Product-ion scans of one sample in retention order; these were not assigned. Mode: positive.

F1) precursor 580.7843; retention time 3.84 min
strong (>30%): 140.0807 168.0789 150.0665 215.0989 417.2073
medium (5-30%): 436.2375 243.0968 334.1659 170.0735 251.1236 70.0283 120.0516 467.2530 295.1520 186.0916 488.2249 220.1157 169.0817 418.2117 223.1260 141.0840 187.1015

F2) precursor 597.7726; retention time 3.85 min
strong (>30%): 505.2177 505.7189 597.7724
medium (5-30%): 506.2207 150.0662 446.6770 496.2107 308.1152 496.7133
weak (<5%): 506.7223 344.1343 447.1781

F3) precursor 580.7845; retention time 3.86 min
strong (>30%): 140.0805 150.0665 168.0785 215.0984 417.2073
medium (5-30%): 488.2249 436.2361 334.1661 243.0955 251.1237 186.0913 70.0282 295.1520 170.0744 120.0523 435.2179 308.1154 467.2514 418.2106 187.1017 488.7253 220.1144

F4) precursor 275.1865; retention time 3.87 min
strong (>30%): 159.0923 173.1101 131.0580 145.0754 157.0762 119.0564 105.0400 133.0737 158.0836 143.0594 111.0503
medium (5-30%): 142.0513 107.0546 177.1051 135.0527 199.1292 121.0726 171.0937 144.0665 175.0896 155.0618 109.0349

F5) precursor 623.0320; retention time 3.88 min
strong (>30%): 623.0320 540.0038 477.9840
medium (5-30%): 558.0146 475.9897 393.9628 455.9826 415.9656 413.9700 331.9433 541.0063 351.9523 457.9774
weak (<5%): 478.9799 289.9294

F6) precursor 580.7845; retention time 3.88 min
strong (>30%): 140.0807 168.0789 150.0663 417.2069
medium (5-30%): 215.0996 436.2393 251.1230 334.1642 488.2243 186.0907 295.1530 120.0506 243.0970 420.1846 170.0742 488.7260 435.2191 141.0841 580.7804 70.0283 418.2079 467.2514

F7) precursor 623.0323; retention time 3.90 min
strong (>30%): 623.0320 540.0040
medium (5-30%): 477.9857 558.0149 475.9895 393.9629 455.9822 415.9669 541.0076 331.9436 413.9696 289.9299 351.9508
weak (<5%): 457.9769 269.9217 353.9463

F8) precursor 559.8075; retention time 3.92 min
strong (>30%): 150.0661 170.0745 170.0939
medium (5-30%): 215.1001 391.1910 419.2221 142.0604 140.0811 114.0615 142.0961 168.0789 295.1526 298.1421 243.0972 243.1537 250.1019 412.2367 455.2528 321.1449 120.0524 437.2357 151.0702

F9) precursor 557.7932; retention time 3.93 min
strong (>30%): 150.0659 391.1898 170.0738 170.0938 142.0966 215.0987
medium (5-30%): 419.2219 142.0597 197.1075 250.1038 295.1527 412.2379 140.0802 308.1466 409.2016 167.0576 168.0788 298.1419 114.0616 321.1445 455.2505 243.0976

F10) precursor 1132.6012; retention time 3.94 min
strong (>30%): 420.1855 243.0962 1114.5892 421.1891
medium (5-30%): 150.0662 1115.5931 412.2379 578.3179 215.1005 215.1168 503.2254 1116.5974 391.1892 409.1993 295.1536 326.1388 872.4786 419.2232 244.1001 187.1012 579.3216 336.1808

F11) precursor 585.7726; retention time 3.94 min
strong (>30%): 506.2252 506.7278 585.7730 150.0659
medium (5-30%): 507.2267 308.1158 447.6837 495.2319 497.2223 140.0806 492.2106 492.7137 168.0784 507.7274 497.7196 495.7368 457.1906
weak (<5%): 448.1851 456.6902 508.2211 345.1402

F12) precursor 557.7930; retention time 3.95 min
strong (>30%): 150.0662 391.1904 170.0730 170.0948
medium (5-30%): 142.0963 215.0990 140.0803 168.0788 215.1183 308.1473 142.0601 197.1079 167.0575 419.2240 250.1017 321.1419 253.1385 295.1523 425.2336 243.0980 412.2379 392.1970

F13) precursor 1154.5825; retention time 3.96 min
strong (>30%): 1154.5836 436.2388 420.1833 168.0788
medium (5-30%): 1138.5809 150.0654 995.4929 602.3168 1139.5774 334.1665 140.0805 421.1853 437.2425 243.0948 417.2079 996.4959 408.2438 997.4945 719.3976 251.1247 223.1258 1140.5907

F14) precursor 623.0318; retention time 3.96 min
strong (>30%): 623.0316 540.0040
medium (5-30%): 477.9847 558.0147 475.9888 393.9641 413.9689 455.9818 415.9658 541.0057 331.9422 289.9296 351.9504 457.9783

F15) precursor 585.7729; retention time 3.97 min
strong (>30%): 168.0788 140.0804 150.0668 417.2068 506.2256 215.0988 506.7270
medium (5-30%): 243.0956 170.0738 436.2374 507.2249 251.1212 184.0305 334.1662 495.2336 120.0529 418.2120 585.7726 70.0283 104.0758 220.1163 451.2488

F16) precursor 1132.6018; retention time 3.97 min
strong (>30%): 420.1848 243.0957 1114.5891 308.1480
medium (5-30%): 150.0673 1115.5956 215.0986 421.1913 412.2359 578.3167 386.1996 436.2396 168.0785 580.3358 467.2481 1116.5951 783.5629 409.2035 872.4841 197.1072 244.1006 503.2245

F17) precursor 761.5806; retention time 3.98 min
strong (>30%): 617.4908 635.5032 599.4821 653.5150 345.2320 618.4965 135.0896 671.5244 147.0916 173.1100 636.5067 327.2206 121.0719 161.1087 137.0694 133.0745 600.4854 149.1073 689.5334
medium (5-30%): 369.2700 187.1267 654.5178

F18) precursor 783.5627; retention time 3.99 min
strong (>30%): 783.5628
weak (<5%): 781.2006 400.2604 400.7577 671.4204 391.2568 522.1997 512.2323 401.2578 505.2082 780.5517 399.2101 781.5497 522.7012 523.1910 781.0432 215.1045

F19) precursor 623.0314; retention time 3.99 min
strong (>30%): 623.0311 540.0034 477.9859
medium (5-30%): 558.0148 393.9625 455.9830 475.9882 528.2380 413.9704 415.9651 331.9439 541.0083 528.7400 351.9518 457.9757
weak (<5%): 289.9281 148.0856 559.0213 229.9814 478.9814 528.1796

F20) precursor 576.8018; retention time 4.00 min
strong (>30%): 150.0660 140.0805 168.0788 495.3755 417.2062 436.2389 215.0999
medium (5-30%): 334.1647 251.1233 243.0967 170.0737 186.0919 308.1465 496.3782 120.0519 418.2114 142.0609 141.0848 295.1509 437.2389 116.0404 420.1868

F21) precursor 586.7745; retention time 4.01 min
strong (>30%): 140.0806 168.0788 417.2076 215.0989
medium (5-30%): 184.0306 436.2379 170.0742 334.1674 150.0666 251.1240 243.0954 308.1475 70.0281 142.0604 120.0523 435.2175 352.1770 220.1148 141.0840 298.1415 186.0913 223.1269

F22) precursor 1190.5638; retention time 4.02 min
strong (>30%): 436.2381 1190.5610 168.0787 454.1470 1172.5530 334.1660 1173.5565 243.0974
medium (5-30%): 1174.5537 602.3188 417.2057 140.0805 437.2428 251.1230 456.1457 1031.4725 408.2434 537.1878 1175.5540 455.1535 223.1255 603.3209

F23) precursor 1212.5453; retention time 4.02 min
strong (>30%): 1212.5460
medium (5-30%): 1027.4331 1028.4375 1029.4447
weak (<5%): 614.7512 1030.4388 615.2591 615.7559 1210.6119 1209.6344 522.1988 1194.5352 168.0788 523.1981 595.8039 334.1635 616.2601 619.7364 1174.5658 243.0986 1208.6210 1031.4504

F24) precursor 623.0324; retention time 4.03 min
strong (>30%): 623.0325 540.0041
medium (5-30%): 477.9846 558.0162 528.2390 475.9894 393.9629 455.9826 528.7400 413.9705 415.9657 331.9429 541.0078 289.9313 351.9518 528.1820 166.0626 529.2402
weak (<5%): 528.6824 457.9790 291.9265 469.6975

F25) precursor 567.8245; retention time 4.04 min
strong (>30%): 140.0807 168.0791 334.1662 150.0662
medium (5-30%): 181.1119 465.2840 436.2393 565.3697 136.0854 559.3220 447.2563 415.7487 209.1093 186.0908 352.1773 335.1684 70.0281 251.1227 295.1532 186.1277 169.0826 451.2506

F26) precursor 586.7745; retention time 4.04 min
strong (>30%): 140.0809 168.0792
medium (5-30%): 150.0667 215.0986 417.2069 184.0309 436.2387 334.1660 186.0908 564.8187 70.0282 243.0948 251.1241 141.0845 565.3215 170.0732 187.1017 223.1263 418.2090 169.0817 495.2573 220.1154

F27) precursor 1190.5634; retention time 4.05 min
strong (>30%): 436.2383 168.0789 454.1479 1172.5542 334.1662
medium (5-30%): 1173.5573 140.0809 1174.5548 602.3192 437.2415 1190.5596 251.1231 456.1451 243.0962 417.2063 408.2418 537.1873 1175.5590 455.1510 223.1260 215.1000 184.0318

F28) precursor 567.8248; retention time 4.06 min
strong (>30%): 140.0807 168.0789 334.1659 150.0663
medium (5-30%): 181.1120 465.2804 136.0856 352.1776 186.0910 186.1272 251.1240 209.1095 436.2380 335.1684 559.3237 447.2557 295.1525 70.0285 415.7489 430.2604 141.0840 451.2511

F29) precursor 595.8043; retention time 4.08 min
strong (>30%): 503.2490 503.7505
medium (5-30%): 595.8043 504.2521 150.0662 308.1475 142.0606
weak (<5%): 140.0807 274.1301 504.7524 168.0782

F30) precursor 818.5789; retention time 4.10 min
strong (>30%): 453.3386 142.0601 566.4263 340.2493 255.1547 567.4291 454.3418
medium (5-30%): 227.1579 196.1128 114.0616 341.2521 143.0636 568.4320 256.1577
weak (<5%): 455.3438 228.1611

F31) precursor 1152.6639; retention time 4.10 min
strong (>30%): 334.1657 436.2382 168.0786 632.3660 386.1996 1134.6517 519.2789
medium (5-30%): 699.4099 1135.6571 140.0807 437.2418 335.1690 633.3677 223.1264 408.2441 949.5452 251.1229 700.4124 209.1090 150.0662 520.2831 387.2029

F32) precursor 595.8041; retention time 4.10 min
strong (>30%): 503.2486 503.7503
medium (5-30%): 140.0805 595.8035 504.2518 168.0788 150.0660 334.1656 215.0985 482.2768
weak (<5%): 274.1297 504.7514 447.2536

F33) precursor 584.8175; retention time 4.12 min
strong (>30%): 140.0807 168.0788 334.1656 150.0664
medium (5-30%): 215.0994 447.2544 482.2768 352.1784 170.0735 436.2385 186.0912 243.0967 335.1686 220.1152 251.1232 295.1523 559.3231 482.7787 389.7212 432.7416 70.0282 451.2508

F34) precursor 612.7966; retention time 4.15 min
strong (>30%): 520.2418 520.7433
medium (5-30%): 521.2446 612.7966 150.0664
weak (<5%): 521.7451 308.1187 461.7008

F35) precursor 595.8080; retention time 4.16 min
strong (>30%): 140.0807 168.0788 334.1660 150.0662 215.0989
medium (5-30%): 447.2543 482.2771 436.2381 170.0742 186.0912 243.0969 352.1779 482.7783 220.1148 251.1232 295.1525 335.1686 70.0282 432.7417 389.7207 451.2501 559.3213

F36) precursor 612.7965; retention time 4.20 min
strong (>30%): 520.2416 520.7430
medium (5-30%): 521.2448 612.7963 150.0665 308.1199
weak (<5%): 521.7465 461.7010 511.2370

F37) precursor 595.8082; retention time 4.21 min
strong (>30%): 140.0806 168.0788 334.1655 150.0661 215.0995
medium (5-30%): 447.2539 170.0738 482.2774 352.1782 436.2393 186.0907 243.0963 220.1145 251.1229 335.1680 451.2478 482.7789 170.0917 559.3211 389.7211 295.1526 70.0281

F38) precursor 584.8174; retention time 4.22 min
strong (>30%): 140.0807 168.0786 334.1656 150.0663 215.0995
medium (5-30%): 447.2549 170.0734 352.1774 482.2779 220.1150 70.0281 186.0912 436.2387 335.1696 243.0961 251.1240 295.1528 419.2595 141.0836 559.3229 482.7785 389.7208

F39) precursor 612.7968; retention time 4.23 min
strong (>30%): 520.2413 520.7429
medium (5-30%): 521.2444 612.7964 150.0659 116.0229 521.7462 461.6990 308.1192
weak (<5%): 287.0544

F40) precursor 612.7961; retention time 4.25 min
strong (>30%): 520.2416 520.7425
medium (5-30%): 521.2463 612.7955 150.0663 116.0236 521.7445 461.6990 308.1173
weak (<5%): 359.1585

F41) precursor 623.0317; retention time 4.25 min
strong (>30%): 623.0317 540.0031
medium (5-30%): 477.9846 558.0144 393.9626 475.9897 455.9821 413.9696 541.0065 415.9647 331.9443 351.9514 457.9763
weak (<5%): 289.9290 148.0863

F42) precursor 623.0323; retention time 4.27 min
strong (>30%): 623.0312 540.0038 477.9855
medium (5-30%): 558.0156 475.9896 393.9626 455.9822 413.9711 415.9676 331.9423 541.0064 457.9807 289.9299 148.0865 351.9490
weak (<5%): 333.9392 291.9245 125.9636 353.9463 329.9468 373.9524

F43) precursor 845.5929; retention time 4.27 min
strong (>30%): 845.5927
medium (5-30%): 827.5827 829.6034 294.1583
weak (<5%): 511.3716 434.2852 452.2965 416.2736 828.5881 830.6002 116.0409 843.5787 512.3785 453.2982 435.2920 278.1614 301.2027 370.2635 831.5987 295.1574 398.2589 509.2710

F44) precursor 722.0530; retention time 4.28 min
strong (>30%): 722.0539 291.1828 720.0536
medium (5-30%): 292.1873 273.1687 217.1421 109.0350 135.0530 177.1055 395.0572 393.0602 352.1830 159.0936
weak (<5%): 135.0895 719.4861 431.8546 149.0720 105.0387 150.0722 179.1208 719.3474

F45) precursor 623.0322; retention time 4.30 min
strong (>30%): 623.0320 540.0041 477.9852
medium (5-30%): 558.0156 475.9891 393.9641 455.9834 415.9649 413.9688 331.9441 541.0046 351.9504 289.9297 457.9771
weak (<5%): 353.9464 373.9579 287.9327 291.9265 269.9204 395.9588

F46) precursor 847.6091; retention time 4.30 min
strong (>30%): 847.6097 845.5922
medium (5-30%): 829.5981 481.3693 511.3723 594.4604 452.2964
weak (<5%): 294.1550 830.6058 100.0802 116.0405 828.5952 434.2852 827.5822 844.5822 416.2726 512.3695

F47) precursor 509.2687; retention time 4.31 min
strong (>30%): 509.2700 217.9885
medium (5-30%): 219.9863 215.9925 115.0573 105.0394 381.2838 121.0346 479.3170 226.1360 99.0124
weak (<5%): 383.3219 365.3067 149.0746 133.0577 147.0919 197.0708 353.1663 425.1847 182.0112 197.1774 151.0494

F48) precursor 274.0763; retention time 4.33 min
strong (>30%): 140.1163 139.1091 96.0484
medium (5-30%): 172.0933 138.1016 110.0661 141.1211 97.0547
weak (<5%): 124.0848

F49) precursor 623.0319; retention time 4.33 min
strong (>30%): 623.0319 540.0045 477.9861
medium (5-30%): 558.0154 475.9901 455.9820 393.9630 413.9709 415.9670 541.0065 331.9441 289.9299 527.2471
weak (<5%): 527.7511 457.9781 351.9521 353.9434 559.0172

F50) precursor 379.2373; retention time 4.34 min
strong (>30%): 379.2382
medium (5-30%): 337.1862 241.0878 172.0928 265.1268 339.1841 223.0761 105.0392 129.0409 257.0826 163.0512 157.0806 116.0222
weak (<5%): 95.0555 131.0606 377.2259 101.0276 143.0616 167.0010 209.1146 195.0997 107.0507

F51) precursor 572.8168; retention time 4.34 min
strong (>30%): 569.8801 570.3842 569.3801 150.0664 317.2365
medium (5-30%): 170.0950 409.2870 336.1825 376.7125 308.1487 560.8757 170.0730 243.0968 319.1765 425.2367 321.1870 356.2448 570.8757 220.1158 172.0906 421.2345 295.1497

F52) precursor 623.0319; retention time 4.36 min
strong (>30%): 623.0317 540.0040
medium (5-30%): 477.9861 558.0151 475.9880 393.9631 455.9828 415.9663 413.9703 331.9445 541.0068 351.9514 527.2496 289.9304 527.7523
weak (<5%): 457.9786

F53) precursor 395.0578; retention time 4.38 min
strong (>30%): 395.0587 123.0520 137.0694 393.0582 253.1040 165.0676 121.0358 135.0539 335.0336 141.0639 109.0349
medium (5-30%): 105.0385 183.0809 91.0217 313.1299 333.0374 143.0593 95.0163 119.0564 95.0532 148.0629 133.0378

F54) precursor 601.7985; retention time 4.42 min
strong (>30%): 140.0810 168.0788 334.1668 184.0313 215.0978
medium (5-30%): 170.0732 186.0920 447.2507 243.0949 482.2777 436.2408 389.7187 352.1784 506.2236 559.3234 251.1208 220.1162 169.0804 141.0844 186.0308 335.1653 510.3066

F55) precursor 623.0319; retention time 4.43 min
strong (>30%): 623.0318 540.0037 477.9852
medium (5-30%): 558.0149 393.9627 475.9885 455.9819 413.9692 541.0059 140.0802 415.9655 331.9429 351.9519 168.0787 334.1641
weak (<5%): 289.9305 457.9775 373.9570 395.9586 291.9263 478.9853 269.9233

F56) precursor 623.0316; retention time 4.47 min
strong (>30%): 623.0325 540.0040 477.9856
medium (5-30%): 558.0157 393.9624 455.9832 475.9896 413.9696 415.9667 331.9424 541.0090 351.9503 140.0809
weak (<5%): 334.1660 168.0780 457.9799 289.9300 395.9578 478.9838

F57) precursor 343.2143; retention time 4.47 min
strong (>30%): 343.2138
medium (5-30%): 145.0741 93.0367 117.0412 105.0392 169.0790 131.0579 155.0596 170.0857 135.0545 157.0766 159.0926 119.0553
weak (<5%): 185.1101 121.0343 109.0355 197.1122 137.0721 81.0360 217.1049 209.1121 286.1837

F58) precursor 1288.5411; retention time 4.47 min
strong (>30%): 1286.5426 1288.5409 479.3787
medium (5-30%): 442.2871 1101.4357 480.3839 501.3638 1103.4305 1102.4366 239.1216 1104.4376 481.3853 443.2914
weak (<5%): 502.3711 825.5760 1286.6776

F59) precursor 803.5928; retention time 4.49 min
strong (>30%): 617.4924 635.5058 599.4844 618.4949 653.5162 273.1706 671.5267 636.5047 315.2198
medium (5-30%): 689.5363 121.0728 135.0891 442.2870 133.0742 321.2685 173.1102 159.0917 161.1084 137.0688 654.5172 147.0914 185.1124

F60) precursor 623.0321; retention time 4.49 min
strong (>30%): 623.0321 540.0038
medium (5-30%): 477.9870 558.0162 455.9825 393.9634 475.9900 413.9692 415.9666 541.0064 331.9431 351.9504
weak (<5%): 289.9320 457.9809 478.9846 373.9568 353.9466

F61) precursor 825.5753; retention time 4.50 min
strong (>30%): 825.5746
medium (5-30%): 442.2877 479.3798 765.5551
weak (<5%): 443.2896 823.5656 334.1685 168.0810 501.3596 140.0837 421.2546 480.3879 417.2587 766.5555 391.2413 807.5410 141.0866 308.1508 436.2466 699.2818 299.1510 135.0915

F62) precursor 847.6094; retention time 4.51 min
strong (>30%): 847.6087
medium (5-30%): 829.6003
weak (<5%): 845.5955 511.3739 294.1570 830.6013 452.2972 434.2840 416.2725 116.0413 831.6065 512.3754 435.2893 811.5893 844.5732 453.2968 442.2893 301.2054

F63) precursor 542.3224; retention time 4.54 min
strong (>30%): 184.0521 114.0979
medium (5-30%): 104.0755 115.1009 224.1470 542.3209 225.1508 100.0804 384.2862 124.9719 418.2878 185.0554 539.3832 196.1491
weak (<5%): 197.1528 383.2796 524.3107 540.3841

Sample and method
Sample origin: Rivulariaceae (cyanobacteria)
Acquired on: maXis
Method: C18 reversed phase LC-MS/MS, maXis Q-TOF, ESI
Data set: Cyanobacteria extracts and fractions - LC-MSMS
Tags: Rivulariaceae, Cyanobacteria
Repository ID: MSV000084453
